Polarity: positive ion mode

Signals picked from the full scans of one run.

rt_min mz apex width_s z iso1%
0.57 114.969 1.2e1 11 - -
0.57 184.975 8.1e0 4 - -
0.58 143.956 2.2e1 8 - -
0.62 135.948 1.6e1 6 - -
0.62 146.942 8.1e0 3 - -
0.63 101.964 8.7e0 3 - -
0.63 113.963 4.5e1 4 - -
0.63 118.943 1.8e1 3 - -
0.64 117.934 2.9e1 4 - -
0.64 195.914 7.1e0 3 - -
0.69 942.788 7.1e0 3 - -
0.70 524.900 5.3e1 3 1 56
0.70 117.947 4.9e1 4 - -
0.70 116.989 2.5e1 3 - -
0.70 756.839 2.5e1 2 - -
0.70 152.039 2.1e1 3 - -
0.70 369.874 1.3e1 3 - -
0.71 412.924 5.0e1 3 - -
0.71 130.044 4.6e1 4 - -
0.71 643.843 4.4e1 4 - -
0.71 300.899 4.1e1 3 - -
0.71 105.004 4.0e1 4 - -
0.71 149.953 3.3e1 3 - -
0.71 127.026 3.1e1 3 - -
0.71 443.872 2.9e1 3 - -
0.71 147.050 2.4e1 4 - -
0.71 872.799 1.2e1 4 - -
0.71 566.844 7.1e0 2 - -
0.72 100.026 4.9e1 3 - -
0.72 123.043 3.7e1 3 - -
0.72 411.922 3.4e1 3 - -
0.72 285.898 3.2e1 3 - -
0.72 133.000 3.0e1 4 - -
0.72 272.950 2.4e1 3 - -
0.72 233.923 2.4e1 2 - -
0.72 130.017 2.0e1 3 - -
0.72 153.032 1.8e1 3 - -
0.72 186.955 1.8e1 4 - -
0.72 156.019 1.7e1 5 - -
0.72 124.036 1.2e1 2 - -
0.73 263.938 3.5e1 4 - -
0.77 512.787 4.8e1 4 - -
0.77 223.030 3.1e1 4 - -
0.78 949.563 3.7e1 4 - -
0.78 1424.341 2.9e1 3 - -
0.78 1186.454 2.8e1 4 - -
0.79 210.885 5.3e1 2 - -
0.79 1104.469 5.2e1 2 - -
0.79 1240.425 3.2e1 3 - -
0.79 1039.528 5.3e1 4 - -
0.79 1056.467 4.2e1 2 - -
0.79 1165.442 4.2e1 3 - -
0.85 560.194 2.5e1 4 - -
0.87 118.086 4.1e1 2 - -
0.88 564.218 2.9e1 2 - -
0.88 241.886 8.1e0 3 - -
0.89 277.035 2.3e1 3 - -
0.90 159.053 3.6e1 3 - -
0.90 166.917 1.3e1 4 - -
0.90 114.974 1.1e1 4 - -
0.92 102.094 1.5e1 9 - -
0.94 134.048 5.0e1 9 - -
0.94 161.094 4.8e1 4 - -
0.94 541.638 3.7e1 3 - -
0.94 133.063 3.5e1 5 - -
0.94 115.040 3.2e1 4 - -
0.94 189.041 2.8e1 5 - -
0.94 143.034 1.6e1 3 - -
0.95 441.108 5.4e1 3 - -
0.95 219.099 3.6e1 4 - -
0.95 708.207 3.3e1 4 - -
0.95 577.094 2.4e1 4 - -
0.95 631.147 2.3e1 3 - -
0.95 133.060 2.2e1 7 - -
0.95 128.036 1.9e1 3 - -
0.95 351.078 1.8e1 4 - -
0.96 542.130 4.0e1 4 - -
0.96 1201.272 1.7e1 5 - -
0.96 383.956 1.2e1 3 - -
0.96 836.114 4.4e1 4 - -
0.96 775.133 3.1e1 4 - -
0.97 776.109 3.5e1 5 - -
0.97 805.176 2.7e1 5 - -
0.97 363.009 2.5e1 4 - -
0.98 859.125 3.9e1 3 - -
0.98 874.076 2.5e1 3 - -
0.99 105.109 1.0e1 6 - -
1.00 495.013 3.6e1 3 - -
1.00 322.970 1.9e1 2 - -
1.00 102.059 1.1e1 4 - -
1.01 157.015 2.6e1 4 - -
1.01 397.043 2.5e1 4 - -
1.01 836.140 2.0e1 3 - -
1.01 553.063 1.7e1 6 - -
1.02 591.982 1.5e1 4 - -
1.02 497.000 1.3e1 4 - -
1.02 106.053 1.1e1 5 - -
1.04 369.008 1.0e1 7 - -
1.05 177.957 8.1e0 5 - -
1.06 105.116 1.1e1 4 - -
1.07 189.042 2.0e1 2 - -
1.07 102.092 1.8e1 7 - -
1.07 264.019 1.6e1 4 - -
1.07 431.964 7.1e0 4 - -
1.07 113.964 2.1e1 9 - -
1.09 321.967 2.7e1 3 - -
1.10 368.007 1.7e1 4 - -
1.10 337.085 9.1e0 5 - -
1.11 184.073 1.3e1 4 - -
1.11 394.988 1.1e1 3 - -
1.11 188.942 7.1e0 5 - -
1.12 322.975 3.2e1 6 - -
1.12 348.074 2.6e1 4 - -
1.12 531.065 1.5e1 3 - -
1.12 115.042 1.4e1 11 - -
1.12 183.966 8.1e0 3 - -
1.12 231.962 1.3e1 4 - -
1.13 286.920 1.1e1 7 - -
1.14 101.021 1.0e1 7 - -
1.14 143.034 1.0e1 7 - -
1.15 189.036 1.7e1 2 - -
1.16 141.958 3.1e1 5 - -
1.16 139.034 1.2e1 6 - -
1.16 138.055 1.2e1 3 - -
1.17 147.075 2.5e1 5 - -
1.17 219.100 1.1e1 4 - -
1.17 155.003 9.1e0 6 - -
1.18 382.089 3.0e1 8 - -
1.18 127.041 1.5e1 6 - -
1.18 185.943 1.2e1 4 - -
1.18 259.962 1.1e1 6 - -
1.21 383.083 2.1e1 4 - -
1.21 157.011 2.0e1 9 - -
1.21 114.973 1.0e1 11 - -
1.21 322.084 8.1e0 3 - -
1.22 130.968 1.4e1 6 - -
1.22 265.022 9.8e0 5 - -
1.23 275.994 3.5e1 6 - -
1.23 247.046 2.9e1 4 - -
1.25 102.092 1.9e1 3 - -
1.26 152.056 3.9e1 4 - -
1.26 118.945 7.1e0 3 - -
1.27 113.966 3.0e1 8 - -
1.28 138.054 9.1e0 5 - -
1.28 155.002 9.1e0 3 - -
1.29 460.210 2.0e1 3 - -
1.29 102.049 8.0e0 5 - -
1.29 409.003 7.1e0 4 - -
1.29 276.120 8.1e0 3 - -
1.30 130.086 5.0e1 2 - -
1.30 115.041 2.3e1 8 - -
1.30 101.024 1.8e1 5 - -
1.32 128.953 1.9e1 20 - -
1.32 102.091 1.3e1 5 - -
1.36 117.937 1.0e1 3 - -
1.37 242.991 5.4e1 4 - -
1.37 102.096 2.1e1 4 - -
1.37 307.042 1.3e1 5 - -
1.37 114.970 1.0e1 4 - -
1.38 158.965 2.5e1 5 - -
1.40 243.930 8.1e0 3 - -
1.40 273.944 1.4e1 5 - -
1.41 123.055 1.2e1 3 - -
1.42 348.077 4.5e1 4 - -
1.42 148.065 1.6e1 5 - -
1.42 145.016 8.9e0 5 - -
1.43 104.055 3.1e1 5 - -
1.43 189.043 1.4e1 3 - -
1.43 115.037 1.4e1 5 - -
1.44 643.171 1.1e1 5 - -
1.45 259.964 9.2e0 8 - -
1.45 143.958 1.7e1 3 - -
1.46 432.972 1.3e1 4 - -
1.47 125.024 5.2e1 3 - -
1.47 461.980 3.1e1 3 - -
1.47 148.059 1.8e1 4 - -
1.47 228.052 1.7e1 3 - -
1.48 673.183 4.5e1 3 - -
1.48 102.092 2.0e1 12 - -
1.48 323.079 1.3e1 7 - -
1.48 104.106 1.2e1 8 - -
1.48 106.051 1.2e1 3 - -
1.48 218.103 8.1e0 3 - -
1.49 147.030 5.0e1 4 - -
1.49 175.024 4.7e1 4 - -
1.49 348.066 3.0e1 4 - -
1.49 682.911 2.2e1 3 - -
1.49 123.009 2.1e1 3 - -
1.49 875.961 1.6e1 3 - -
1.49 385.078 1.0e1 3 - -
1.49 339.090 7.1e0 2 - -
1.50 230.989 4.3e1 3 - -
1.50 442.971 3.1e1 5 - -
1.50 201.962 3.1e1 3 - -
1.50 335.952 3.0e1 5 - -
1.50 391.009 8.1e0 6 - -
1.51 263.958 4.5e1 3 - -
1.51 409.019 4.4e1 2 - -
1.51 248.035 2.6e1 4 - -
1.51 130.048 2.3e1 6 - -
